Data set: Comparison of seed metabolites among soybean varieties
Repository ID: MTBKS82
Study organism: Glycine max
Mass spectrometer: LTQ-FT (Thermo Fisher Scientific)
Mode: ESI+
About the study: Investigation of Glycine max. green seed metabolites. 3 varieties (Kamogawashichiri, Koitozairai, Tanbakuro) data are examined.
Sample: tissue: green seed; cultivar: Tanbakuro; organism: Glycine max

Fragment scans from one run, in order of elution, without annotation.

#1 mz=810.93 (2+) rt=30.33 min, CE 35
# > 15 %
666.12 / 680.10 / 722.72 / 736.67 / 737.67 / 788.23 / 1164.60
# ≤ 15 %
308.26 / 439.15 / 609.38 / 666.98 / 671.32 / 681.05 / 723.63 / 727.73 / 789.19 / 793.20 / 793.94 / 994.60 / 995.56 / 1065.54 / 1066.69 / 1165.55 / 1166.69 / 1221.61 / 1222.64 / 1223.78 / 1358.94

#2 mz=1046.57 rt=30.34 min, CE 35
# > 15 %
423.34 / 424.38 / 511.23 / 581.40 / 582.45 / 599.23 / 718.67 / 899.12 / 900.13
# ≤ 15 %
309.25 / 403.55 / 405.43 / 441.75 / 493.55 / 512.33 / 533.45 / 587.03 / 600.40 / 617.09 / 651.51 / 669.00 / 669.63 / 719.31 / 737.41 / 761.90 / 763.09 / 779.30 / 992.40

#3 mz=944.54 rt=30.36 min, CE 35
# > 15 %
423.30 / 441.28 / 581.31 / 599.26 / 600.26 / 605.09 / 617.09 / 634.97 / 797.13
# ≤ 15 %
305.25 / 365.34 / 405.40 / 406.51 / 424.43 / 442.37 / 458.73 / 551.31 / 582.46 / 616.35 / 618.09 / 620.95 / 636.01 / 763.11 / 778.95 / 780.06 / 781.10 / 782.03 / 798.22

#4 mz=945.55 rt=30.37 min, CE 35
# > 15 %
423.36 / 424.45 / 441.30 / 442.27 / 581.32 / 599.24 / 600.27 / 605.05 / 616.49 / 617.14 / 618.07 / 635.05 / 797.14 / 798.22
# ≤ 15 %
405.40 / 406.53 / 458.61 / 582.40 / 601.40 / 606.17 / 636.07 / 762.99 / 764.00 / 778.88 / 780.90 / 782.01 / 796.49 / 799.17

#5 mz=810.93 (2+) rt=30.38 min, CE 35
# > 15 %
680.11 / 722.68 / 736.67 / 737.57 / 1164.60
# ≤ 15 %
308.19 / 538.30 / 665.87 / 666.59 / 671.65 / 681.05 / 723.56 / 727.70 / 728.42 / 736.00 / 787.94 / 788.61 / 793.28 / 793.94 / 994.51 / 995.56 / 1065.52 / 1066.60 / 1165.55 / 1166.58 / 1221.58 / 1222.57 / 1223.67

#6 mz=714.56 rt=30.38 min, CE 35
# > 15 %
534.50 / 696.35
# ≤ 15 %
516.59 / 552.29 / 573.52 / 574.49 / 601.61 / 697.45

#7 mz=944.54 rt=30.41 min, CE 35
# > 15 %
423.37 / 441.30 / 581.30 / 599.32 / 600.40 / 605.13 / 616.98 / 634.92 / 797.15 / 798.23
# ≤ 15 %
309.01 / 323.07 / 405.38 / 406.56 / 424.32 / 442.37 / 458.71 / 551.44 / 569.36 / 582.30 / 606.13 / 618.08 / 636.22 / 762.85 / 778.52 / 779.24 / 780.39 / 781.10

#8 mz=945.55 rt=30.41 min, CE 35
# > 15 %
423.35 / 424.46 / 441.36 / 442.31 / 581.36 / 599.29 / 600.29 / 605.12 / 616.99 / 618.05 / 634.94 / 781.06 / 797.11 / 798.16
# ≤ 15 %
305.12 / 365.28 / 405.44 / 582.49 / 601.35 / 606.13 / 619.06 / 636.12 / 762.83 / 764.04 / 767.15 / 778.80 / 782.11 / 799.23

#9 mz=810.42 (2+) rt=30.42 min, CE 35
# > 15 %
679.87 / 680.58 / 722.62 / 736.63 / 737.56 / 788.14 / 1164.58
# ≤ 15 %
308.36 / 439.36 / 456.19 / 665.88 / 666.63 / 681.62 / 723.56 / 727.79 / 728.61 / 789.05 / 793.21 / 794.05 / 994.47 / 995.53 / 1065.63 / 1066.56 / 1165.58 / 1166.59 / 1221.61 / 1222.57 / 1223.57

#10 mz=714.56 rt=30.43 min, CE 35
# > 15 %
534.43 / 696.40
# ≤ 15 %
516.51 / 552.08 / 573.53 / 574.59 / 601.37 / 697.38

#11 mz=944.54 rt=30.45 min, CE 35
# > 15 %
423.38 / 441.27 / 581.41 / 599.26 / 600.28 / 617.09 / 797.10 / 798.09
# ≤ 15 %
309.09 / 351.19 / 365.23 / 383.46 / 405.40 / 424.43 / 442.35 / 458.27 / 459.04 / 551.12 / 582.52 / 604.99 / 606.06 / 616.43 / 618.11 / 634.94 / 762.97 / 767.06 / 781.03 / 782.12

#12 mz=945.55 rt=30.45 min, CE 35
# > 15 %
423.38 / 424.43 / 441.25 / 442.32 / 599.24 / 600.29 / 617.10 / 797.14 / 798.17
# ≤ 15 %
309.05 / 405.42 / 406.43 / 458.79 / 569.40 / 581.37 / 582.44 / 601.40 / 605.07 / 606.09 / 616.37 / 618.15 / 635.01 / 636.05 / 763.10 / 780.51 / 781.21 / 782.19 / 799.20

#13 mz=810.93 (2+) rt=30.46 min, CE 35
# > 15 %
666.22 / 679.86 / 680.58 / 736.64 / 737.59 / 788.12 / 1164.60
# ≤ 15 %
308.28 / 456.28 / 538.30 / 666.98 / 667.61 / 681.53 / 722.65 / 723.50 / 727.67 / 728.51 / 789.22 / 793.05 / 793.71 / 994.59 / 995.56 / 1065.60 / 1066.54 / 1165.56 / 1166.61 / 1221.60 / 1222.60

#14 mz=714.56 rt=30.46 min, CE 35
# > 15 %
696.34
# ≤ 15 %
516.55 / 534.36 / 552.67 / 573.44 / 574.49 / 601.65 / 697.46

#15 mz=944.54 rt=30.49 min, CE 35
# > 15 %
423.38 / 441.28 / 581.38 / 599.34 / 600.34 / 605.20 / 617.01 / 797.12 / 798.26
# ≤ 15 %
305.15 / 309.11 / 365.35 / 383.28 / 405.50 / 406.54 / 424.46 / 442.26 / 458.74 / 551.25 / 582.37 / 606.28 / 618.21 / 634.96 / 636.01 / 762.83 / 767.22 / 781.06 / 781.91

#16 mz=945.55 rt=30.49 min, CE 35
# > 15 %
423.38 / 424.34 / 441.33 / 442.34 / 599.25 / 600.32 / 605.08 / 616.98 / 618.08 / 797.16 / 798.17
# ≤ 15 %
365.26 / 383.42 / 405.38 / 443.33 / 458.69 / 581.42 / 582.44 / 601.44 / 606.17 / 634.52 / 635.15 / 636.19 / 762.89 / 779.15 / 780.95 / 782.01 / 799.21

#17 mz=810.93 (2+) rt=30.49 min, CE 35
# > 15 %
666.16 / 679.81 / 680.56 / 722.55 / 736.63 / 737.55 / 788.18 / 1164.60
# ≤ 15 %
308.27 / 421.34 / 439.37 / 667.04 / 671.13 / 681.33 / 723.61 / 727.68 / 728.43 / 789.21 / 793.43 / 994.50 / 995.51 / 1065.52 / 1066.55 / 1165.57 / 1166.71 / 1221.58 / 1222.69 / 1223.64

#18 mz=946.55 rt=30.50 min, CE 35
# > 15 %
423.33 / 424.31 / 441.43 / 442.37 / 599.37 / 600.30 / 601.29 / 617.30 / 618.13 / 797.43 / 798.22 / 799.21
# ≤ 15 %
405.31 / 406.48 / 425.41 / 443.32 / 581.31 / 582.36 / 605.47 / 606.20 / 616.49 / 619.05 / 635.23 / 636.12 / 764.03 / 779.91 / 781.19 / 782.17

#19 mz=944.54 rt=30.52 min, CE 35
# > 15 %
423.35 / 441.29 / 581.42 / 599.25 / 600.25 / 617.09 / 797.18 / 798.28
# ≤ 15 %
365.27 / 383.26 / 405.41 / 406.50 / 424.41 / 442.38 / 458.38 / 459.01 / 569.39 / 582.42 / 605.07 / 606.15 / 616.34 / 618.07 / 635.09 / 636.08 / 763.00 / 767.00 / 780.88 / 781.54

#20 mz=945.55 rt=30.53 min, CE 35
# > 15 %
423.37 / 441.26 / 442.33 / 599.26 / 600.30 / 617.04 / 618.06 / 797.14 / 798.18
# ≤ 15 %
365.42 / 405.34 / 406.38 / 424.45 / 458.65 / 459.93 / 581.36 / 582.39 / 601.18 / 605.12 / 606.09 / 618.96 / 635.11 / 635.99 / 762.76 / 763.47 / 780.40 / 781.14 / 799.15

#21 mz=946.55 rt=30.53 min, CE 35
# > 15 %
423.34 / 424.36 / 441.32 / 442.32 / 599.31 / 600.28 / 601.35 / 617.02 / 618.03 / 797.34 / 798.24 / 799.21
# ≤ 15 %
405.48 / 406.48 / 425.37 / 443.40 / 581.47 / 582.41 / 583.45 / 605.03 / 606.12 / 619.13 / 635.22 / 636.03 / 764.14 / 779.73 / 782.07 / 800.21

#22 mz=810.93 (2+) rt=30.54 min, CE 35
# > 15 %
666.25 / 679.92 / 680.61 / 722.64 / 736.41 / 737.07 / 788.19 / 1065.51 / 1164.53 / 1165.50
# ≤ 15 %
308.28 / 538.32 / 667.21 / 681.59 / 723.41 / 727.69 / 728.62 / 738.03 / 789.07 / 792.89 / 793.65 / 994.48 / 995.51 / 1066.66 / 1166.66 / 1221.67 / 1222.60 / 1223.54

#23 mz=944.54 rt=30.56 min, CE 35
# > 15 %
423.36 / 441.29 / 581.38 / 599.28 / 600.25 / 617.00 / 797.20 / 798.16
# ≤ 15 %
305.07 / 308.90 / 323.08 / 365.43 / 383.36 / 405.39 / 406.46 / 424.43 / 442.40 / 458.37 / 569.33 / 582.39 / 605.14 / 606.17 / 618.03 / 634.97 / 635.91 / 763.24 / 767.29 / 781.21

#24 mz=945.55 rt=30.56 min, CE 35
# > 15 %
423.37 / 441.31 / 442.35 / 599.31 / 600.33 / 617.13 / 618.11 / 797.18 / 798.20
# ≤ 15 %
305.23 / 405.33 / 424.40 / 458.87 / 551.29 / 581.36 / 582.53 / 601.28 / 605.08 / 606.12 / 616.49 / 619.15 / 635.05 / 636.14 / 767.29 / 779.60 / 781.10 / 782.06 / 799.11

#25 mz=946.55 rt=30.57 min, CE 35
# > 15 %
423.44 / 424.42 / 441.29 / 442.36 / 599.33 / 600.29 / 601.40 / 616.97 / 618.04 / 797.26 / 798.16 / 799.23
# ≤ 15 %
406.46 / 425.48 / 443.41 / 458.80 / 459.93 / 581.62 / 582.45 / 605.13 / 606.14 / 607.17 / 619.10 / 635.18 / 636.04 / 764.22 / 781.45 / 782.16

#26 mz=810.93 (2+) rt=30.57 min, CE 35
# > 15 %
666.15 / 679.79 / 680.55 / 736.65 / 737.59 / 1164.59
# ≤ 15 %
308.27 / 421.29 / 667.06 / 681.48 / 722.38 / 723.05 / 727.37 / 728.24 / 788.01 / 788.67 / 789.54 / 792.84 / 793.76 / 794.51 / 994.46 / 995.66 / 1065.62 / 1066.63 / 1165.65 / 1166.57 / 1221.62 / 1222.70

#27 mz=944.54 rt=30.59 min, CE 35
# > 15 %
423.36 / 441.33 / 581.38 / 599.27 / 600.37 / 617.10 / 797.13 / 798.20
# ≤ 15 %
305.13 / 309.01 / 323.13 / 351.22 / 365.26 / 405.36 / 406.53 / 424.47 / 442.41 / 459.05 / 582.43 / 605.11 / 606.16 / 616.41 / 618.13 / 634.93 / 635.96 / 762.99 / 766.99 / 781.10

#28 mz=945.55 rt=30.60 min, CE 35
# > 15 %
423.39 / 441.31 / 442.37 / 599.28 / 600.30 / 617.07 / 618.12 / 797.14 / 798.18
# ≤ 15 %
308.87 / 365.31 / 405.41 / 422.68 / 424.39 / 425.34 / 459.21 / 581.33 / 582.40 / 601.25 / 605.16 / 606.20 / 616.44 / 635.07 / 636.01 / 762.56 / 781.02 / 781.95 / 799.15

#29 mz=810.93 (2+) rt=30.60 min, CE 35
# > 15 %
666.09 / 680.11 / 722.69 / 736.66 / 737.62 / 1164.61
# ≤ 15 %
308.19 / 439.14 / 456.22 / 667.04 / 679.49 / 680.99 / 723.49 / 727.72 / 728.67 / 787.89 / 788.61 / 792.91 / 793.69 / 994.57 / 995.56 / 1065.52 / 1066.59 / 1165.65 / 1166.63 / 1221.63 / 1222.65 / 1223.63

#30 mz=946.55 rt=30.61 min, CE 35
# > 15 %
423.33 / 424.32 / 441.33 / 442.34 / 599.38 / 600.31 / 601.27 / 617.05 / 618.00 / 797.29 / 798.23 / 799.22
# ≤ 15 %
406.51 / 425.44 / 443.31 / 552.23 / 581.36 / 582.45 / 602.31 / 605.01 / 606.11 / 607.15 / 619.09 / 635.15 / 635.98 / 768.11 / 782.02 / 800.34

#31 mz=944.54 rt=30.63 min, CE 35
# > 15 %
423.33 / 441.30 / 581.36 / 599.26 / 600.33 / 617.16 / 797.16 / 798.20
# ≤ 15 %
323.08 / 365.29 / 383.47 / 405.47 / 424.33 / 442.30 / 458.91 / 551.17 / 569.24 / 582.48 / 605.09 / 606.25 / 616.54 / 618.24 / 634.44 / 635.21 / 762.97 / 767.15 / 779.01 / 781.02

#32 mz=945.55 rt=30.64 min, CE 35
# > 15 %
423.37 / 441.26 / 442.33 / 581.45 / 599.27 / 600.31 / 616.96 / 618.06 / 797.17 / 798.16
# ≤ 15 %
365.30 / 405.40 / 406.53 / 424.39 / 458.94 / 582.51 / 601.35 / 605.12 / 606.10 / 635.01 / 636.20 / 762.94 / 767.04 / 779.00 / 780.10 / 781.12 / 782.28 / 799.23

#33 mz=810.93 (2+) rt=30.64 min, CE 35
# > 15 %
680.13 / 722.67 / 736.66 / 737.59 / 1164.59
# ≤ 15 %
308.30 / 456.25 / 665.89 / 666.53 / 671.93 / 681.06 / 723.61 / 727.64 / 728.31 / 780.44 / 788.18 / 788.91 / 793.10 / 794.16 / 994.42 / 995.54 / 1065.52 / 1066.59 / 1165.64 / 1166.70 / 1221.59 / 1222.59 / 1223.78

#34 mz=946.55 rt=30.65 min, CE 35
# > 15 %
424.39 / 441.36 / 442.36 / 599.28 / 600.27 / 601.27 / 617.09 / 618.10 / 797.31 / 798.23 / 799.20
# ≤ 15 %
406.48 / 423.39 / 425.39 / 443.42 / 459.45 / 581.41 / 582.36 / 583.33 / 602.41 / 605.12 / 606.19 / 619.11 / 635.02 / 636.01 / 763.98 / 782.24 / 800.29

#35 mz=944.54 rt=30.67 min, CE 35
# > 15 %
423.37 / 441.25 / 581.39 / 599.24 / 600.28 / 617.06 / 797.17 / 798.23
# ≤ 15 %
305.19 / 323.10 / 365.54 / 383.41 / 405.41 / 424.42 / 442.35 / 458.59 / 582.55 / 604.56 / 605.19 / 606.18 / 616.37 / 618.00 / 635.01 / 762.95 / 767.05 / 779.14 / 781.18 / 782.06

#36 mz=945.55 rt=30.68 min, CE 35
# > 15 %
423.31 / 441.28 / 442.34 / 599.24 / 600.24 / 617.01 / 618.04 / 797.15 / 798.24
# ≤ 15 %
323.16 / 365.17 / 405.57 / 424.43 / 443.40 / 458.69 / 459.42 / 581.36 / 582.52 / 583.62 / 601.24 / 605.07 / 606.01 / 635.06 / 636.15 / 763.10 / 781.14 / 782.08 / 799.27

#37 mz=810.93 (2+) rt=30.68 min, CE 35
# > 15 %
666.14 / 679.86 / 680.77 / 736.63 / 737.58 / 788.19 / 1164.58
# ≤ 15 %
308.22 / 538.37 / 667.10 / 722.43 / 723.17 / 727.41 / 728.18 / 789.11 / 793.11 / 793.96 / 994.57 / 995.56 / 1065.49 / 1066.55 / 1067.50 / 1165.64 / 1166.62 / 1221.61 / 1222.56 / 1223.68 / 1358.86

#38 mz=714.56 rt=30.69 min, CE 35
# > 15 %
534.47 / 696.35
# ≤ 15 %
516.67 / 552.09 / 573.45 / 574.59 / 601.67 / 697.43

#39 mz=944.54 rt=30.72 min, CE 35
# > 15 %
423.31 / 441.26 / 599.29 / 600.38 / 617.01 / 797.12 / 798.17
# ≤ 15 %
305.13 / 323.12 / 365.39 / 405.41 / 406.32 / 423.92 / 424.54 / 442.32 / 460.06 / 581.44 / 582.45 / 605.08 / 606.29 / 616.39 / 618.10 / 635.12 / 636.16 / 727.10 / 763.09 / 767.01 / 780.96

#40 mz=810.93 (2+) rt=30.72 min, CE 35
# > 15 %
666.13 / 679.88 / 680.75 / 722.71 / 736.35 / 737.09 / 788.18 / 1164.71
# ≤ 15 %
456.36 / 609.52 / 667.03 / 723.55 / 724.26 / 727.67 / 728.42 / 738.00 / 789.23 / 792.78 / 793.50 / 994.48 / 995.55 / 1065.51 / 1066.56 / 1165.63 / 1166.87 / 1221.58 / 1222.64 / 1223.74

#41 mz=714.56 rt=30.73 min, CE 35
# > 15 %
696.38
# ≤ 15 %
516.59 / 534.48 / 552.20 / 573.39 / 574.45 / 601.67 / 697.50

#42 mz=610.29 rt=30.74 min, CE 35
# > 15 %
195.03 / 397.29 / 398.26 / 448.29 / 449.35 / 577.32
# ≤ 15 %
174.11 / 224.36 / 236.20 / 336.32 / 365.19 / 366.32 / 367.36 / 368.24 / 369.27 / 395.25 / 396.55 / 399.28 / 404.36 / 434.29 / 435.56 / 436.33 / 437.26 / 450.33 / 578.37 / 591.21 / 592.31 / 593.36

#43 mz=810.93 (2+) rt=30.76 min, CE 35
# > 15 %
679.82 / 680.59 / 736.69 / 737.55 / 1164.55
# ≤ 15 %
308.23 / 666.17 / 667.03 / 681.66 / 722.62 / 723.57 / 727.97 / 735.88 / 738.53 / 780.00 / 787.90 / 788.58 / 793.21 / 793.99 / 994.48 / 995.52 / 1065.54 / 1066.56 / 1165.65 / 1166.56 / 1221.71 / 1222.65 / 1223.59

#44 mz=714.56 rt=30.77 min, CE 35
# > 15 %
534.39 / 696.40
# ≤ 15 %
516.52 / 552.12 / 573.48 / 574.53 / 601.51 / 697.32

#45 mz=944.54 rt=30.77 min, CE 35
# > 15 %
423.31 / 441.46 / 442.44 / 581.40 / 599.27 / 600.44 / 617.04 / 797.09 / 798.26
# ≤ 15 %
305.03 / 322.92 / 365.14 / 393.30 / 405.41 / 424.31 / 430.48 / 440.76 / 459.44 / 467.00 / 571.74 / 582.37 / 605.10 / 606.08 / 618.16 / 634.79 / 636.30 / 767.34 / 781.09

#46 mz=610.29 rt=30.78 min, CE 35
# > 15 %
397.35 / 398.32 / 448.24 / 449.27 / 577.36
# ≤ 15 %
174.24 / 195.18 / 224.14 / 236.26 / 336.26 / 365.26 / 366.28 / 367.54 / 368.23 / 369.30 / 380.31 / 395.44 / 396.43 / 399.40 / 434.15 / 436.18 / 437.19 / 450.27 / 578.45 / 579.37 / 591.29 / 592.28 / 593.36

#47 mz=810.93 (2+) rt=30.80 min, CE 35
# > 15 %
666.07 / 680.15 / 680.92 / 722.68 / 736.36 / 737.06 / 788.13 / 793.36 / 1164.68 / 1165.60
# ≤ 15 %
308.33 / 421.45 / 439.33 / 537.36 / 666.93 / 681.63 / 727.67 / 738.16 / 786.96 / 789.11 / 794.13 / 994.48 / 995.51 / 1065.55 / 1066.60 / 1166.56 / 1221.60 / 1222.53

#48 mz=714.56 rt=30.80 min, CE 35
# > 15 %
534.52 / 696.38
# ≤ 15 %
516.57 / 552.19 / 573.50 / 574.49 / 601.53 / 697.43

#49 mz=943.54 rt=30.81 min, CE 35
# > 15 %
423.35 / 441.37 / 581.28 / 599.29 / 617.10 / 634.60 / 797.05
# ≤ 15 %
267.27 / 309.15 / 405.37 / 421.47 / 424.46 / 442.51 / 487.48 / 546.83 / 551.17 / 582.61 / 600.23 / 605.17 / 618.02 / 635.21 / 652.34 / 731.68 / 744.82 / 778.59 / 781.18 / 862.51 / 924.55

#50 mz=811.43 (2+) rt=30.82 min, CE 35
# > 15 %
666.15 / 680.09 / 681.08 / 736.64 / 737.53 / 788.19 / 1164.60
# ≤ 15 %
308.15 / 439.16 / 667.16 / 671.00 / 722.67 / 723.56 / 727.57 / 728.51 / 738.67 / 789.02 / 792.79 / 793.65 / 994.60 / 1065.51 / 1066.62 / 1136.84 / 1165.56 / 1166.63 / 1221.61 / 1222.64 / 1358.91

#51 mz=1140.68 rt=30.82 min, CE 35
# > 15 %
1081.60 / 1082.63 / 1083.64 / 1121.70 / 1122.65
# ≤ 15 %
783.48 / 879.89 / 912.30 / 914.61 / 964.65 / 1010.64 / 1053.65 / 1055.60 / 1084.63 / 1111.66 / 1112.66 / 1123.76 / 1124.69
